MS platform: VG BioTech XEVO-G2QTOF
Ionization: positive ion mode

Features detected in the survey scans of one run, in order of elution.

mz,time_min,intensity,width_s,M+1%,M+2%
135.949,0.07,6.1e2,1,-,-
159.967,0.07,4.7e2,2,-,-
182.988,0.10,3.3e2,1,-,-
107.951,0.10,3.2e2,3,-,-
143.959,0.11,4.4e2,1,-,-
117.934,0.13,3.9e2,2,-,-
118.940,0.14,3.6e2,1,-,-
163.939,0.16,3.5e2,1,-,-
128.954,0.16,5.6e2,1,-,-
118.942,0.19,4.0e2,2,-,-
118.944,0.21,4.1e2,2,-,-
163.941,0.23,4.7e2,1,-,-
143.960,0.25,3.8e2,0,-,-
159.970,0.25,3.0e2,2,-,-
159.966,0.25,3.1e2,2,-,-
128.950,0.26,5.7e2,2,-,-
163.942,0.27,4.8e2,2,18,-
118.942,0.29,4.9e2,1,-,-
163.940,0.31,5.3e2,2,-,-
186.951,0.31,4.0e2,1,-,-
135.945,0.31,7.0e2,2,-,-
186.962,0.32,4.3e2,1,-,-
159.968,0.33,4.1e2,1,-,-
163.943,0.33,3.5e2,2,-,-
143.958,0.35,3.7e2,2,-,-
139.962,0.35,3.4e2,1,-,-
182.985,0.36,4.7e2,3,-,-
96.960,0.38,3.1e2,2,-,-
186.955,0.39,5.4e2,1,15,-
182.986,0.39,4.1e2,1,-,-
128.951,0.40,7.1e2,8,-,-
113.963,0.41,4.6e2,2,-,-
186.951,0.42,4.7e2,1,-,-
163.940,0.42,4.6e2,4,-,-
143.958,0.42,3.3e2,2,-,-
117.934,0.42,3.1e2,3,-,-
113.966,0.44,4.3e2,1,-,-
145.928,0.44,3.1e2,3,-,-
182.987,0.48,3.6e2,1,-,-
159.966,0.49,3.6e2,3,16,-
113.964,0.50,4.5e2,3,-,-
135.945,0.50,7.8e2,6,-,-
163.943,0.50,4.5e2,1,-,-
182.981,0.51,3.2e2,2,-,-
186.956,0.52,8.2e2,1,-,-
163.943,0.52,5.0e2,1,-,-
128.951,0.56,6.9e2,4,8,-
186.963,0.56,3.6e2,2,-,-
117.936,0.56,3.3e2,1,-,-
186.961,0.57,5.9e2,1,-,-
130.971,0.58,4.1e2,1,-,-
143.960,0.58,3.4e2,2,-,-
130.963,0.59,7.5e2,1,-,-
163.939,0.60,4.2e2,1,-,-
117.934,0.62,3.6e2,2,-,-
143.960,0.62,3.5e2,2,-,-
128.950,0.62,7.3e2,5,10,-
186.956,0.64,7.1e2,7,-,-
113.963,0.64,5.3e2,6,13,-
182.984,0.66,4.1e2,3,-,-
186.960,0.66,4.7e2,1,-,-
186.951,0.67,3.7e2,1,-,-
145.931,0.67,3.1e2,1,-,-
159.969,0.68,3.0e2,1,-,-
111.009,0.70,7.4e2,0,-,-
231.915,0.71,3.4e2,1,-,-
243.998,0.71,3.1e2,1,-,-
203.918,0.72,3.4e2,2,-,-
525.914,0.72,5.1e2,1,-,-
231.918,0.72,3.6e2,1,-,-
450.912,0.72,3.2e2,1,-,-
613.885,0.72,3.3e2,1,-,-
642.866,0.72,5.8e2,0,-,-
451.901,0.72,4.7e2,1,-,-
470.906,0.72,3.7e2,1,-,-
141.962,0.72,3.4e2,1,-,-
414.865,0.72,3.1e2,1,-,-
355.934,0.73,5.6e2,1,-,-
583.892,0.73,4.7e2,0,-,-
356.938,0.73,3.6e2,1,-,-
612.879,0.73,5.2e2,1,-,-
453.905,0.73,5.0e2,1,-,-
869.842,0.73,4.4e2,1,-,-
644.893,0.73,3.8e2,1,-,-
500.909,0.73,3.1e2,1,-,-
267.016,0.73,4.7e2,3,-,-
266.019,0.73,3.7e2,1,-,-
315.950,0.73,4.9e2,0,-,-
497.905,0.74,4.7e2,1,-,-
413.870,0.74,5.7e2,2,-,-
586.896,0.74,4.0e2,2,-,-
697.879,0.74,3.7e2,2,86,-
95.043,0.74,3.0e2,4,-,-
754.858,0.74,6.4e2,1,-,-
355.929,0.74,5.5e2,1,-,-
158.011,0.74,5.0e2,1,-,-
500.903,0.74,3.6e2,1,-,-
611.899,0.74,6.8e2,0,-,-
453.892,0.74,4.6e2,1,-,-
867.837,0.74,3.1e2,1,-,-
468.915,0.74,6.7e2,3,-,-
287.960,0.74,5.8e2,2,-,-
272.944,0.74,5.0e2,2,-,-
469.919,0.74,4.8e2,1,-,-
536.895,0.74,4.2e2,2,-,-
583.880,0.74,4.0e2,1,-,-
726.866,0.74,3.6e2,1,-,-
94.546,0.74,3.4e2,5,-,-
869.857,0.75,6.4e2,3,-,-
525.919,0.75,5.0e2,1,-,-
337.970,0.75,3.5e2,1,-,-
740.876,0.75,3.1e2,3,-,-
470.914,0.75,8.2e2,2,-,-
451.911,0.75,6.5e2,2,-,-
696.889,0.75,5.4e2,1,-,-
414.925,0.75,4.5e2,1,-,-
309.975,0.75,4.0e2,2,-,-
911.828,0.75,3.5e2,2,83,-
812.873,0.75,3.3e2,1,-,-
497.910,0.75,8.3e2,1,-,-
527.897,0.75,7.6e2,4,-,-
66.019,0.75,7.4e2,4,-,-
614.894,0.75,5.5e2,2,-,-
870.841,0.75,4.9e2,3,59,-
855.358,0.75,3.3e2,2,-,-
798.360,0.75,3.1e2,3,-,-
354.928,0.75,6.8e2,1,-,-
756.870,0.75,4.0e2,2,-,-
240.949,0.75,3.9e2,1,-,-
696.873,0.75,3.7e2,1,-,-
699.876,0.75,3.6e2,1,-,-
496.921,0.75,8.7e2,1,-,-
613.876,0.75,6.4e2,1,-,-
726.879,0.75,6.2e2,1,-,-
926.843,0.75,4.7e2,3,-,-
927.827,0.75,3.9e2,1,-,-
606.866,0.75,3.2e2,1,-,-
316.952,0.76,5.6e2,2,24,-
500.907,0.76,4.7e2,2,-,-
336.921,0.76,4.3e2,2,-,-
867.853,0.76,4.1e2,1,-,-
683.870,0.76,3.9e2,1,-,-
956.828,0.76,3.7e2,2,-,-
240.954,0.76,8.6e2,3,-,-
613.890,0.76,8.6e2,3,-,-
288.958,0.76,8.1e2,4,-,-
413.921,0.76,7.4e2,2,-,-
451.899,0.76,6.9e2,1,-,-
158.014,0.76,5.9e2,1,-,-
242.953,0.76,5.1e2,1,-,-
454.901,0.76,4.7e2,3,-,-
811.849,0.76,4.0e2,2,-,-
870.339,0.76,3.6e2,1,71,-
913.842,0.76,3.2e2,1,-,-
842.854,0.76,3.1e2,2,-,-
741.862,0.76,3.0e2,1,-,-
228.969,0.76,8.8e2,3,-,-
297.944,0.76,7.5e2,4,-,-
413.928,0.76,6.9e2,2,-,-
698.876,0.76,4.9e2,2,-,-
100.024,0.76,4.6e2,2,-,-
583.397,0.76,4.2e2,1,-,-
855.847,0.76,4.0e2,2,85,-
898.835,0.76,3.4e2,1,63,-
868.846,0.76,6.1e2,3,-,-
423.954,0.76,4.3e2,4,-,-
254.943,0.76,3.4e2,1,-,-
927.331,0.76,3.3e2,2,-,-
536.879,0.76,3.0e2,2,-,-
697.871,0.76,4.5e2,2,-,-
140.964,0.76,3.2e2,1,-,-
725.880,0.76,3.2e2,2,-,-
755.867,0.76,7.8e2,2,-,-
158.008,0.76,4.1e2,2,-,-
696.863,0.76,3.0e2,1,-,-
243.002,0.77,7.9e2,4,-,-
113.010,0.77,6.9e2,3,-,-
271.942,0.77,6.5e2,2,-,-
355.937,0.77,6.3e2,2,-,-
453.902,0.77,5.6e2,3,-,-
696.885,0.77,3.5e2,1,-,-
754.859,0.77,6.4e2,1,-,-
499.910,0.77,6.3e2,1,-,-
74.032,0.77,5.9e2,2,-,-
497.903,0.77,5.5e2,1,-,-
240.958,0.77,5.1e2,2,-,-
315.957,0.77,4.9e2,2,-,-
186.958,0.77,4.8e2,1,-,-
231.925,0.77,4.3e2,1,-,-
74.531,0.77,4.0e2,4,-,-
615.900,0.77,3.5e2,2,-,-
812.351,0.77,3.3e2,1,141,-
227.990,0.77,7.3e2,0,-,-
726.870,0.77,4.6e2,1,-,-
984.823,0.77,3.7e2,2,-,-
870.354,0.77,3.5e2,3,-,-
414.931,0.77,3.4e2,1,-,-
240.915,0.77,3.0e2,1,-,-
497.913,0.77,8.7e2,1,-,-
106.003,0.77,7.4e2,1,-,-
